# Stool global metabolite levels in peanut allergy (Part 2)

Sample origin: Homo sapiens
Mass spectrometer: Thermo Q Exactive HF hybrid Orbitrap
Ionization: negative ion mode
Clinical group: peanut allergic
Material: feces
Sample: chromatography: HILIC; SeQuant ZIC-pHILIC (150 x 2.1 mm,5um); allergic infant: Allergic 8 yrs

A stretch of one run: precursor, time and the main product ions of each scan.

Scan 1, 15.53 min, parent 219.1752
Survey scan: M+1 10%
    77.9394; 6
    80.1055; 5
    83.9276; 6
    83.9334; 7
    107.8737; 6
    156.0643; 5
    203.1442; 6
    219.1756; 1000

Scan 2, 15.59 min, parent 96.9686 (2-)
    78.9581; 1000
    96.9683; 155

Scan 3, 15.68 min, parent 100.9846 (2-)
    54.2000; 41
    56.9947; 1000
    60.9920; 519
    70.6929; 55
    76.9694; 44
    77.9366; 52
    80.3757; 51
    82.4088; 44
    86.3546; 51
    96.2194; 57
    107.8689; 42

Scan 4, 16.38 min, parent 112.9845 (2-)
    68.9947; 1000

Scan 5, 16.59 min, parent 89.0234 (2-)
    67.7538; 11
    70.5842; 10
    70.6035; 14
    70.6074; 12
    70.6369; 10
    71.0124; 31
    73.6371; 11
    73.6413; 11
    76.8749; 15
    76.8794; 14
    76.9177; 10
    77.9463; 10
    80.3310; 14
    84.0206; 11
    84.0259; 15
    87.0074; 11
    89.0234; 1000
    101.6613; 11

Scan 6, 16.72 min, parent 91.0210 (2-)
    59.9662; 111
    74.9898; 1000
    91.0212; 151
    93.0004; 687

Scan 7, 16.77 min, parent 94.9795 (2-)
    76.9690; 1000
    94.9796; 417

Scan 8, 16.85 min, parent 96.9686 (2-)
    78.9581; 1000
    96.9683; 147

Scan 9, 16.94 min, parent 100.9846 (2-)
    56.9947; 1000
    60.9921; 494
    83.9355; 41
    86.3617; 42
    107.8755; 48

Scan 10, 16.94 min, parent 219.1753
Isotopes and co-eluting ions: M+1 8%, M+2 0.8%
    58.9367; 5
    70.9134; 7
    70.9175; 6
    88.0763; 6
    88.1169; 6
    124.9358; 6
    133.0660; 6
    155.9984; 6
    156.0116; 11
    159.0683; 5
    219.1756; 1000

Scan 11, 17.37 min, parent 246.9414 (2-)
    78.9580; 1000
    148.9638; 529
    158.9248; 259
    166.9741; 48
    202.9515; 274
    228.9310; 105
    246.9417; 955

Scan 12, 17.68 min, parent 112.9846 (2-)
    68.9947; 1000
    112.9838; 60

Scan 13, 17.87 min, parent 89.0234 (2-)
    54.5876; 7
    58.5385; 7
    59.0125; 8
    64.4228; 11
    65.7073; 8
    70.7056; 9
    71.0128; 17
    80.2978; 8
    83.8036; 9
    86.3707; 11
    89.0234; 1000
    92.0931; 8
    96.2360; 10

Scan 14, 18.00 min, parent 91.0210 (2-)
    59.9662; 117
    74.9897; 1000
    75.9613; 50
    91.0211; 172
    93.0004; 660

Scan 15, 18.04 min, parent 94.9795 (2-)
    76.9690; 1000
    94.9796; 417

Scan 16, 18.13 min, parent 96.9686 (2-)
    78.9580; 1000
    96.9684; 151

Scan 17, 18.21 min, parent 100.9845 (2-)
    56.9947; 1000
    60.9920; 620
    70.7368; 59
    73.7747; 49
    73.9166; 41
    73.9219; 41
    77.0170; 56
    77.1383; 51
    77.9371; 44
    80.4789; 48
    80.5355; 42
    88.2077; 43
    107.8711; 61

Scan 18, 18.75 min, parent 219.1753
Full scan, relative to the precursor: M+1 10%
    57.9776; 6
    58.9377; 7
    119.0341; 6
    133.0633; 6
    133.8850; 10
    156.1560; 7
    219.1756; 1000

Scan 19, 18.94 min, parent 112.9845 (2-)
    68.9947; 1000
    112.9843; 62

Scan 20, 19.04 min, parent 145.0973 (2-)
    70.8066; 9
    70.8747; 9
    70.9144; 9
    77.0962; 15
    77.1192; 9
    77.1685; 10
    77.1731; 10
    77.2044; 10
    80.5593; 12
    80.6424; 10
    84.3505; 11
    96.2237; 9
    101.6380; 11
    102.0626; 10
    107.8794; 12
    133.9869; 12
    145.0975; 1000
    156.2808; 11

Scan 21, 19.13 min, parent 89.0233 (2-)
    54.1316; 8
    58.9390; 10
    59.0122; 12
    64.4202; 9
    65.2980; 9
    70.7171; 11
    71.0125; 41
    73.6206; 11
    73.6899; 8
    73.8784; 10
    73.9070; 12
    77.1270; 11
    77.1575; 10
    84.1548; 10
    86.3701; 9
    87.0075; 14
    89.0234; 1000
    96.9169; 8

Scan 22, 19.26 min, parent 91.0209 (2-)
    59.9662; 111
    74.9897; 1000
    75.9610; 52
    91.0211; 167
    93.0004; 702

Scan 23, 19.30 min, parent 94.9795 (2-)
    76.9690; 1000
    94.9797; 408

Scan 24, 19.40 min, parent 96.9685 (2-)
    78.9580; 1000
    96.9682; 166

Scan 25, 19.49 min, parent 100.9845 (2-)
    56.9947; 1000
    60.9921; 562
    70.7857; 51
    70.8125; 44
    73.8515; 43
    73.8558; 66
    73.8604; 45
    73.9409; 48
    77.0946; 81
    77.0994; 70
    80.5614; 53
    84.2432; 52
    92.4722; 49
    96.2193; 59
    107.8724; 41

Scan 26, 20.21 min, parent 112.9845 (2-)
    68.9947; 1000

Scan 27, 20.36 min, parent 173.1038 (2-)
    131.0818; 1000
    156.0766; 50
    173.1036; 136

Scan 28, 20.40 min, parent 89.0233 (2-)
    54.8757; 6
    64.4143; 7
    65.1590; 8
    68.0525; 8
    70.6967; 12
    71.0126; 23
    73.8786; 6
    73.9431; 7
    83.7291; 7
    87.0073; 26
    89.0234; 1000
    107.8767; 10

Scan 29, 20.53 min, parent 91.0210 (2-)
    59.9662; 111
    74.9897; 1000
    75.9612; 48
    91.0212; 164
    93.0004; 674

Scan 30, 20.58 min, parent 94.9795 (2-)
    76.9690; 1000
    94.9797; 430

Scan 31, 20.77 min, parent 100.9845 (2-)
    56.9947; 1000
    58.9323; 41
    60.9920; 467
    70.6911; 42
    70.8361; 43
    77.9385; 44
    84.1079; 45

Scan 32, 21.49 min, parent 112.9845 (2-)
    68.9947; 1000
    112.9841; 65

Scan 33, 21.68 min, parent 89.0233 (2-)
    52.7921; 6
    53.9842; 5
    54.1268; 6
    55.4440; 6
    55.7401; 5
    56.7319; 6
    65.0015; 7
    70.4587; 6
    70.4637; 8
    70.4777; 7
    70.5279; 8
    70.6558; 8
    70.6602; 8
    71.0125; 29
    77.9405; 7
    86.3598; 7
    87.0075; 28
    89.0234; 1000

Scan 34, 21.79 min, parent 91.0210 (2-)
    59.9662; 115
    74.9898; 1000
    75.9613; 48
    91.0211; 202
    93.0004; 683

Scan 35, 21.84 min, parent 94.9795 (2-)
    76.9690; 1000
    94.9796; 417

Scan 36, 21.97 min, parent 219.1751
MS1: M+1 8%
    58.9337; 8
    68.0933; 6
    70.9161; 10
    70.9569; 8
    73.9660; 9
    74.0640; 6
    77.0527; 7
    91.0631; 6
    107.8768; 9
    133.0652; 7
    134.0431; 7
    219.1755; 1000

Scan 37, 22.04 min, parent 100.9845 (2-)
    56.9947; 1000
    60.9920; 513
    70.9139; 62
    70.9243; 50
    70.9781; 41
    74.0093; 50
    77.2123; 44
    77.2589; 48
    80.5964; 41
    80.6835; 41
    84.3940; 45
    88.4242; 40
    96.2257; 43
    107.8762; 40

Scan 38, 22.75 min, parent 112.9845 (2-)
    68.9947; 1000
    112.9840; 66

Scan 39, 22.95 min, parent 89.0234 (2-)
    64.4158; 8
    70.8272; 7
    70.8573; 10
    70.8617; 10
    70.9144; 8
    71.0128; 24
    73.8433; 7
    73.9021; 8
    73.9070; 8
    77.0371; 7
    77.1385; 8
    77.1910; 9
    80.5766; 7
    86.3653; 7
    87.0080; 13
    89.0235; 1000
    96.2262; 8
    107.8782; 9

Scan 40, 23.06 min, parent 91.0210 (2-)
    59.9662; 105
    74.9897; 1000
    75.9613; 41
    91.0211; 185
    93.0003; 729

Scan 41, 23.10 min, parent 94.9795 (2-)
    76.9690; 1000
    94.9797; 439

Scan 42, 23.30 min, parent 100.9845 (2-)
    56.9947; 1000
    60.9921; 577
    70.9447; 46
    73.9444; 43
    77.3279; 42
    77.9495; 41

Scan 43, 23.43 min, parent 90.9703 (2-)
    59.9662; 119
    74.9897; 1000
    75.9612; 49
    90.9703; 101
    93.0003; 675

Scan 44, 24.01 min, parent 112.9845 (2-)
    68.9947; 1000
    112.9841; 65

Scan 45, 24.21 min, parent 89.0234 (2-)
    65.3220; 8
    67.9774; 7
    70.8227; 8
    70.8453; 8
    70.9147; 9
    71.0128; 9
    73.8901; 9
    73.9059; 7
    73.9236; 7
    77.1147; 9
    77.1356; 8
    77.1759; 8
    80.5994; 8
    86.3652; 9
    87.0075; 10
    89.0235; 1000
    96.2295; 8
    107.8854; 7

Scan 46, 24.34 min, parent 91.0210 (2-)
    59.9662; 132
    74.9897; 1000
    75.9613; 52
    91.0211; 188
    93.0004; 737

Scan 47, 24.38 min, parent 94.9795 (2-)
    76.9690; 1000
    94.9797; 419

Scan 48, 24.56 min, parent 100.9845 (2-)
    56.9947; 1000
    60.9921; 478

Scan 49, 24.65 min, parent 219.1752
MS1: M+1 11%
    58.9416; 5
    71.0116; 9
    74.0605; 7
    74.0653; 7
    74.0776; 6
    77.9468; 7
    80.9372; 6
    107.8859; 8
    133.0644; 6
    134.1085; 6
    134.1188; 6
    165.9005; 6
    184.8206; 9
    219.1755; 1000

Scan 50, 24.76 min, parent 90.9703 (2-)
    59.9662; 110
    74.9897; 1000
    75.9613; 47
    90.9704; 96
    93.0003; 663

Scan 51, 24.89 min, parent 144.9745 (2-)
    56.9946; 1000
    58.9394; 626
    70.7002; 672
    70.8466; 587
    70.9094; 585
    77.9465; 642
    84.3832; 709
    86.3673; 819
    89.7737; 756
    107.8833; 927
    121.7901; 760
    134.1124; 734
    156.4180; 926
    156.4311; 734
    159.0703; 630

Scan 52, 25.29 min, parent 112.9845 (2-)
    68.9947; 1000
    112.9842; 58

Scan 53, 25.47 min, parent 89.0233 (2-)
    58.9309; 7
    68.0739; 9
    68.0793; 10
    68.1230; 7
    70.9296; 8
    70.9405; 9
    70.9519; 10
    70.9562; 9
    71.0123; 31
    73.9874; 7
    73.9929; 8
    74.0428; 7
    77.2398; 10
    77.2994; 7
    77.9369; 7
    87.0073; 26
    89.0234; 1000
    96.2189; 7

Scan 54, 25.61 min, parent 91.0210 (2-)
    59.9662; 111
    74.9897; 1000
    75.9611; 51
    91.0211; 182
    93.0003; 678

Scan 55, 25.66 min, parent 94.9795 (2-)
    76.9690; 1000
    94.9797; 400

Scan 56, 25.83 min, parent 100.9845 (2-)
    56.9947; 1000
    60.9920; 586

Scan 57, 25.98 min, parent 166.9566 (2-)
    56.9944; 123
    59.9839; 112
    60.9920; 244
    122.9667; 1000
    140.9776; 195
    156.3263; 40
    166.9570; 357
    184.9667; 122

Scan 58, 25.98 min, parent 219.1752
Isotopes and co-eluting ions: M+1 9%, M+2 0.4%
    71.0619; 7
    71.0665; 9
    71.0863; 6
    71.1020; 5
    77.9327; 7
    133.0651; 6
    133.9324; 9
    153.1869; 6
    203.1448; 6
    219.1755; 1000

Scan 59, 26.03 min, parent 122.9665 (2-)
    56.9944; 1000
    58.9308; 189
    59.9840; 806
    67.9377; 194
    70.7096; 167
    70.7287; 168
    73.7484; 178
    73.7687; 174
    73.7782; 179
    77.0084; 187
    77.1715; 210
    77.9353; 173
    86.3568; 196
    88.2223; 172
    107.8680; 217
    112.9738; 178
    133.8909; 229
    133.9030; 190

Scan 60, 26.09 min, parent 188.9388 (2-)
    56.9947; 298
    59.9842; 273
    77.3354; 13
    156.3395; 14
    162.9598; 25
    188.9391; 1000
    206.9499; 174

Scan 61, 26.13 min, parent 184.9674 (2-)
    56.9947; 184
    59.9839; 52
    60.9920; 269
    96.9868; 61
    122.9668; 1000
    140.9775; 245
    166.9570; 384
    184.9679; 131

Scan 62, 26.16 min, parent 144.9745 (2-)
    56.9947; 1000
    71.0330; 121
    74.0376; 134
    74.0861; 125
    77.2992; 111
    77.3446; 141
    77.4496; 115
    77.7558; 105
    80.8176; 111
    84.6285; 116
    88.6108; 116
    92.6791; 123
    92.8803; 109
    100.9840; 155
    101.6979; 112
    126.2893; 110
    134.0669; 148
    156.3736; 169

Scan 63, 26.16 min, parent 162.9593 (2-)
    56.9947; 1000
    59.9841; 54
    122.9666; 784
    140.9777; 195
    162.9598; 361
    166.9569; 298
    184.9666; 85

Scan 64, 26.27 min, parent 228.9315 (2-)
    56.9947; 219
    59.9842; 130
    188.9391; 1000
    206.9499; 207
    228.9319; 155

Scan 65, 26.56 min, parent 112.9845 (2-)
    68.9947; 1000
    112.9844; 44

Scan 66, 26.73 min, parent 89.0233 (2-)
    64.4144; 9
    65.3486; 7
    68.0446; 8
    70.6960; 7
    70.8306; 7
    70.8346; 7
    70.9059; 9
    70.9107; 7
    70.9536; 7
    71.0125; 31
    73.8988; 8
    73.9563; 7
    73.9616; 7
    73.9818; 7
    77.1465; 7
    77.1580; 7
    87.0073; 22
    89.0234; 1000

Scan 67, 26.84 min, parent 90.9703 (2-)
    59.9662; 117
    74.9897; 1000
    75.9611; 51
    90.9704; 81
    93.0003; 662

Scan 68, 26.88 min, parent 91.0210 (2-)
    59.9662; 119
    74.9898; 1000
    75.9612; 48
    91.0211; 193
    93.0004; 706

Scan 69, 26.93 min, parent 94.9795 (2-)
    76.9690; 1000
    94.9798; 401

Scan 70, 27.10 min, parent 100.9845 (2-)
    56.9947; 1000
    60.9921; 519

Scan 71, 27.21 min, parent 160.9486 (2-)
    60.9921; 1000
    72.9687; 472
    116.9586; 240

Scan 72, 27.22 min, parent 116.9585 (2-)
    60.9920; 1000
    72.9687; 304
    73.0283; 105

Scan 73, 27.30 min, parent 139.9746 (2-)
    70.7004; 788
    71.1018; 1000
    71.1060; 708
    74.0720; 597
    74.1579; 641
    74.1830; 571
    77.3903; 569
    77.4012; 837
    77.4200; 806
    77.4419; 668
    77.9461; 602
    80.8970; 681
    80.9021; 649
    84.5981; 676
    84.6193; 779
    96.2320; 765
    107.6788; 609
    107.8846; 622

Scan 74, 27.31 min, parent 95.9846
    71.0670; 116
    77.9406; 63
    77.9686; 1000
